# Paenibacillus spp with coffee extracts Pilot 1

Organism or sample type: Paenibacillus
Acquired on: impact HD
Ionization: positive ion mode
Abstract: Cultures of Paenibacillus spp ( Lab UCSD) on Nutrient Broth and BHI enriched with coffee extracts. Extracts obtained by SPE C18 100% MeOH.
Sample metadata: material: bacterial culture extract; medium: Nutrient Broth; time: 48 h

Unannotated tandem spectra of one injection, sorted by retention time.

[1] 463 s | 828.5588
496.325 : 4
685.434 : 4
782.537 : 5
796.540 : 7
796.798 : 13
797.054 : 14
797.305 : 15
797.544 : 5
807.812 : 7
808.051 : 6
811.060 : 38
811.311 : 71
811.559 : 55
811.809 : 41
812.063 : 31
812.310 : 13
812.563 : 8
825.074 : 5
825.569 : 57
825.756 : 6
825.822 : 96
825.961 : 4
826.071 : 100
826.321 : 67
826.571 : 31
826.813 : 10

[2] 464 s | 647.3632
104.964 : 2
156.975 : 1
172.957 : 2
176.046 : 1
184.873 : 1
186.976 : 1
214.949 : 1
228.965 : 1
240.949 : 1
254.968 : 1
380.274 : 1
645.476 : 1
645.524 : 1
647.363 : 100

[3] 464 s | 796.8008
117.062 : 3
172.957 : 3
240.950 : 4
254.965 : 5
380.242 : 3
409.269 : 4
473.981 : 5
493.995 : 5
532.362 : 3
583.399 : 3
583.890 : 3
590.394 : 3
612.414 : 3
647.361 : 18
648.365 : 8
670.463 : 3
699.476 : 4
757.514 : 3
769.732 : 3
769.911 : 3
778.528 : 4
781.343 : 5
781.537 : 4
781.731 : 5
781.943 : 3
782.038 : 5
782.298 : 3
782.521 : 4
782.787 : 3
793.367 : 3
793.811 : 3
793.943 : 5
794.126 : 6
794.348 : 5
794.460 : 3
796.800 : 100

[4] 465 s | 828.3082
254.971 : 5
782.540 : 7
796.553 : 12
796.796 : 10
797.047 : 10
797.302 : 9
807.808 : 14
808.315 : 7
811.055 : 33
811.309 : 66
811.563 : 61
811.815 : 33
812.063 : 18
812.316 : 16
812.567 : 6
812.809 : 4
825.058 : 4
825.568 : 65
825.821 : 100
826.070 : 99
826.323 : 67
826.432 : 4
826.570 : 37

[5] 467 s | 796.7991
186.972 : 2
214.952 : 3
228.969 : 3
240.950 : 3
254.967 : 4
268.986 : 3
416.268 : 3
438.276 : 3
467.310 : 3
473.972 : 3
474.314 : 3
493.330 : 2
496.329 : 3
525.354 : 2
612.419 : 2
647.361 : 14
648.367 : 4
670.472 : 2
770.126 : 2
771.644 : 2
781.330 : 3
781.543 : 4
781.738 : 2
781.942 : 4
782.156 : 3
782.292 : 5
782.545 : 6
793.150 : 3
793.344 : 2
793.547 : 7
793.688 : 2
793.939 : 4
794.127 : 3
794.539 : 6
794.722 : 3
796.801 : 100

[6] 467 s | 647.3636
90.946 : 2
104.963 : 4
128.926 : 2
172.959 : 2
176.046 : 3
184.868 : 2
186.976 : 2
214.949 : 3
221.955 : 1
240.952 : 2
254.973 : 2
268.987 : 2
585.543 : 1
608.420 : 6
609.425 : 2
644.349 : 1
647.363 : 100

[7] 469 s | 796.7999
90.947 : 2
104.965 : 4
172.959 : 3
186.105 : 3
228.969 : 3
240.952 : 3
254.968 : 6
389.249 : 2
409.260 : 3
415.929 : 4
434.959 : 3
438.279 : 3
467.301 : 3
474.321 : 3
496.328 : 3
525.350 : 3
532.353 : 4
583.388 : 3
612.406 : 3
641.436 : 3
647.367 : 10
648.376 : 4
781.337 : 3
781.539 : 10
781.948 : 3
782.047 : 3
782.143 : 3
782.293 : 5
782.541 : 4
786.524 : 4
793.143 : 3
793.342 : 3
793.561 : 6
794.130 : 3
794.336 : 3
796.800 : 100

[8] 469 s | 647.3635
104.964 : 6
172.960 : 8
175.012 : 2
176.046 : 3
176.994 : 2
184.869 : 5
186.974 : 5
200.934 : 2
214.951 : 2
228.969 : 3
254.966 : 4
268.985 : 3
286.973 : 2
519.255 : 2
585.517 : 2
608.421 : 25
609.421 : 7
645.492 : 3
645.546 : 3
647.362 : 100

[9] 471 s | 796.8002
176.045 : 3
186.975 : 5
200.934 : 3
214.952 : 4
254.969 : 3
409.764 : 3
435.278 : 3
467.295 : 3
473.977 : 4
493.661 : 4
496.332 : 3
512.667 : 3
525.349 : 3
532.355 : 3
551.364 : 4
583.396 : 3
612.424 : 4
612.911 : 3
641.442 : 5
670.461 : 3
670.958 : 5
766.313 : 3
776.742 : 3
781.532 : 6
781.733 : 4
782.023 : 6
782.295 : 3
782.541 : 3
783.050 : 3
793.150 : 3
793.432 : 2
793.552 : 7
793.958 : 3
794.137 : 5
794.537 : 3
796.801 : 100

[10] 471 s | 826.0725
172.959 : 5
226.937 : 4
254.968 : 4
416.266 : 5
435.277 : 4
686.443 : 15
687.459 : 4
782.042 : 7
796.546 : 7
796.801 : 14
797.046 : 12
797.295 : 6
807.557 : 7
807.806 : 8
808.058 : 10
808.301 : 4
808.559 : 5
810.748 : 4
811.060 : 44
811.309 : 78
811.559 : 99
811.810 : 47
812.064 : 28
812.315 : 13
812.567 : 7
822.320 : 41
822.567 : 45
822.815 : 28
823.069 : 22
823.328 : 9
823.571 : 7
824.334 : 4
826.072 : 100

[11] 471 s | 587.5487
90.946 : 2
104.964 : 3
132.964 : 2
172.958 : 3
175.014 : 2
176.994 : 2
186.973 : 3
262.860 : 2
474.308 : 2
519.259 : 38
520.263 : 10
521.264 : 2
522.266 : 2
584.386 : 2
585.447 : 2
585.531 : 2
587.547 : 100

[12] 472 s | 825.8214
240.950 : 6
409.265 : 4
435.281 : 5
612.412 : 4
612.921 : 5
641.430 : 4
685.437 : 6
686.444 : 23
687.440 : 6
699.971 : 5
782.046 : 6
783.044 : 6
786.556 : 4
788.329 : 4
796.550 : 6
796.807 : 7
797.053 : 5
797.313 : 6
807.560 : 10
807.807 : 7
808.064 : 9
811.062 : 46
811.310 : 93
811.561 : 72
811.813 : 55
812.059 : 33
812.310 : 11
822.069 : 21
822.320 : 51
822.569 : 56
822.820 : 28
823.070 : 25
823.317 : 7
823.361 : 5
823.576 : 5
825.822 : 100

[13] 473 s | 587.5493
104.964 : 3
172.958 : 5
176.046 : 4
184.873 : 2
186.976 : 7
240.952 : 2
474.307 : 3
514.463 : 2
519.259 : 48
520.262 : 14
521.264 : 4
530.369 : 2
584.383 : 3
585.443 : 3
585.517 : 4
587.549 : 100

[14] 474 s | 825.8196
172.958 : 4
186.975 : 4
240.952 : 5
254.967 : 3
493.323 : 3
512.670 : 3
551.361 : 3
685.443 : 5
686.439 : 11
687.432 : 4
782.286 : 4
782.538 : 4
782.782 : 4
796.548 : 5
796.797 : 6
797.046 : 4
797.310 : 3
807.554 : 4
807.800 : 6
808.053 : 8
808.301 : 7
811.060 : 32
811.308 : 62
811.560 : 57
811.808 : 38
812.061 : 18
812.315 : 9
812.556 : 4
822.068 : 20
822.316 : 38
822.565 : 53
822.815 : 15
823.065 : 15
823.324 : 8
823.553 : 8
825.822 : 100

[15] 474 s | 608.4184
90.946 : 3
104.963 : 3
158.944 : 3
172.959 : 4
176.045 : 2
176.994 : 2
186.975 : 4
214.952 : 4
228.966 : 3
252.863 : 2
254.970 : 5
268.987 : 2
282.266 : 2
323.137 : 2
605.428 : 2
606.408 : 2
608.418 : 100

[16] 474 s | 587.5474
104.963 : 8
176.044 : 3
184.868 : 3
186.975 : 5
209.928 : 2
254.967 : 2
474.318 : 2
519.259 : 40
520.258 : 11
521.259 : 2
585.439 : 5
585.531 : 4
587.546 : 100

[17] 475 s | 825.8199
172.957 : 4
512.668 : 4
685.430 : 6
686.437 : 21
687.444 : 7
782.278 : 6
782.543 : 5
793.143 : 4
796.548 : 6
796.797 : 11
796.942 : 4
797.045 : 5
797.293 : 4
807.554 : 6
807.799 : 6
808.055 : 8
808.311 : 7
810.557 : 5
810.750 : 5
811.057 : 39
811.306 : 100
811.559 : 84
811.815 : 44
812.057 : 24
812.312 : 13
822.067 : 26
822.314 : 46
822.566 : 56
822.817 : 35
823.066 : 17
823.329 : 9
823.568 : 10
823.752 : 4
825.819 : 94

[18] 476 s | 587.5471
90.945 : 2
104.963 : 5
158.942 : 2
172.960 : 6
175.012 : 3
176.045 : 3
184.866 : 2
186.977 : 5
228.970 : 3
240.952 : 2
254.967 : 3
474.309 : 2
519.257 : 42
520.260 : 13
521.265 : 4
585.449 : 8
585.526 : 3
587.546 : 100

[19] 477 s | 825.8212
240.951 : 4
380.239 : 4
493.659 : 4
670.452 : 4
686.439 : 16
687.446 : 7
782.292 : 5
782.532 : 4
793.154 : 4
796.547 : 5
796.797 : 6
797.054 : 13
797.305 : 4
807.553 : 8
807.809 : 5
808.061 : 9
808.309 : 4
808.557 : 6
808.819 : 4
811.061 : 41
811.310 : 74
811.558 : 73
811.812 : 51
812.065 : 31
812.315 : 10
812.559 : 4
812.823 : 4
822.068 : 32
822.320 : 60
822.567 : 46
822.817 : 33
823.071 : 21
823.327 : 13
823.564 : 7
823.768 : 6
825.819 : 100

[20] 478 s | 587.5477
104.963 : 5
132.962 : 2
166.986 : 2
172.961 : 4
176.046 : 3
184.869 : 2
186.976 : 4
268.983 : 3
519.258 : 37
520.262 : 11
521.262 : 4
585.452 : 7
585.533 : 4
587.546 : 100

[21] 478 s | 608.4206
64.943 : 6
90.947 : 5
104.964 : 17
134.979 : 5
172.960 : 15
175.014 : 6
176.044 : 7
176.993 : 7
184.865 : 5
186.974 : 10
214.950 : 6
228.968 : 10
240.951 : 11
254.969 : 6
268.992 : 5
307.137 : 4
310.301 : 5
323.157 : 4
437.185 : 5
605.394 : 5
605.439 : 7
605.509 : 4
608.420 : 100

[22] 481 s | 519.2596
90.947 : 3
104.963 : 12
123.091 : 2
172.961 : 3
176.044 : 3
184.870 : 5
186.977 : 4
240.950 : 2
304.976 : 2
437.187 : 2
444.374 : 2
516.394 : 2
517.364 : 2
519.259 : 100

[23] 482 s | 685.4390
172.957 : 1
214.952 : 1
519.260 : 1
683.438 : 1
685.438 : 100

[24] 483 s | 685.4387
172.957 : 1
519.260 : 1
685.438 : 100

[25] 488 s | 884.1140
240.949 : 15
254.968 : 13
473.976 : 10
493.319 : 9
513.342 : 11
532.352 : 11
685.434 : 10
757.513 : 9
796.796 : 12
811.062 : 13
811.306 : 17
811.555 : 17
822.314 : 12
822.563 : 13
825.567 : 13
825.814 : 24
826.071 : 18
826.340 : 11
837.336 : 16
840.085 : 10
840.329 : 13
840.594 : 14
840.837 : 10
844.335 : 11
847.578 : 10
847.842 : 10
848.091 : 19
869.855 : 14
870.110 : 9
880.288 : 10
880.598 : 21
881.112 : 15
881.358 : 12
881.603 : 23
881.809 : 10
884.112 : 100

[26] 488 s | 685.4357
104.964 : 1
172.958 : 1
175.012 : 1
176.043 : 1
519.262 : 1
683.419 : 1
685.435 : 100

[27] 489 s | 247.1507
107.033 : 4
124.061 : 100
148.064 : 35
165.092 : 10
189.093 : 6

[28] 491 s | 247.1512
66.000 : 5
83.028 : 6
107.032 : 5
124.061 : 100
125.065 : 8
148.063 : 28
165.091 : 11
189.092 : 6

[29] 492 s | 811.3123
186.977 : 2
240.953 : 2
415.930 : 2
454.960 : 3
467.308 : 2
473.977 : 4
512.674 : 3
513.013 : 3
532.022 : 2
551.707 : 2
554.367 : 2
583.394 : 3
612.411 : 4
612.919 : 2
641.436 : 2
641.935 : 2
699.479 : 2
728.492 : 2
781.144 : 2
781.341 : 2
787.036 : 2
796.552 : 14
796.801 : 15
797.053 : 21
797.302 : 13
797.551 : 9
797.809 : 3
798.042 : 2
800.350 : 2
807.553 : 5
807.803 : 8
808.055 : 6
808.302 : 5
808.559 : 5
808.944 : 2
811.312 : 100

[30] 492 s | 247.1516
80.918 : 5
83.029 : 7
107.034 : 18
124.061 : 100
125.063 : 8
148.065 : 34
165.096 : 5
